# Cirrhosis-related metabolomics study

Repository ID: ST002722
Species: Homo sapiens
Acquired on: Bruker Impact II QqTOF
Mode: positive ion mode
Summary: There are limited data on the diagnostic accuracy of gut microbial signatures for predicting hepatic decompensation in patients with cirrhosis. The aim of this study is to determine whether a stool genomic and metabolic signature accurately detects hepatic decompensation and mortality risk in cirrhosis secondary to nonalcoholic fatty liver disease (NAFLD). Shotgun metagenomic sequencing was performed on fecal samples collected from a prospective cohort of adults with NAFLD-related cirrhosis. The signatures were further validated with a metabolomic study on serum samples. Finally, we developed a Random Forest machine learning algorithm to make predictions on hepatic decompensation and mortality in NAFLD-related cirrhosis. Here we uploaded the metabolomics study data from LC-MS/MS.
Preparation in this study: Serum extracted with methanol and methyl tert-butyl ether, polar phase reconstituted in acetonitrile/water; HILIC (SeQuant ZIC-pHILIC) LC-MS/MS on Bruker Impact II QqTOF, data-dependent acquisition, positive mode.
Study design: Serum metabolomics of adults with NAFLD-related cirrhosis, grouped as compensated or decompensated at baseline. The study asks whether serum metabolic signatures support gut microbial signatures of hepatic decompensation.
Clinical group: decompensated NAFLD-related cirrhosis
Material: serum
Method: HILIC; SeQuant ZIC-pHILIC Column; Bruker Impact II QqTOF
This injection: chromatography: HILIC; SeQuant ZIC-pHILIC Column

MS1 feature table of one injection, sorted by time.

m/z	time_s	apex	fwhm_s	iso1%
733.716	234	1.6e3	137	-
736.319	234	1.6e3	128	-
731.111	234	1.5e3	98	-
692.888	234	1.4e3	95	-
718.905	234	1.4e3	119	-
701.893	234	1.4e3	48	-
782.948	234	1.3e3	57	-
704.893	234	1.3e3	92	-
712.902	234	1.0e3	33	-
727.311	234	9.9e2	74	-
301.118	234	9.3e2	36	-
730.315	234	9.3e2	45	-
799.311	234	9.1e2	15	-
883.119	234	8.7e2	27	-
225.113	237	2.3e3	24	-
762.737	237	1.9e3	83	-
736.716	237	1.8e3	74	-
783.746	237	1.7e3	60	-
739.916	237	1.6e3	83	-
734.111	237	1.5e3	92	-
727.912	237	1.5e3	110	-
768.340	237	1.4e3	86	-
387.202	237	1.3e3	48	-
692.322	237	1.2e3	33	-
261.134	237	1.2e3	12	-
876.360	237	1.2e3	30	-
841.790	237	1.2e3	60	-
872.606	237	1.1e3	60	-
832.824	237	1.1e3	42	-
744.927	237	9.4e2	18	-
583.255	240	2.3e3	71	-
466.317	240	1.9e3	24	-
724.909	240	1.8e3	128	-
748.124	240	1.7e3	119	-
794.953	240	1.7e3	65	-
771.340	240	1.6e3	60	66
756.736	240	1.6e3	119	-
786.146	240	1.6e3	69	-
797.759	240	1.6e3	104	-
135.081	240	1.4e3	42	-
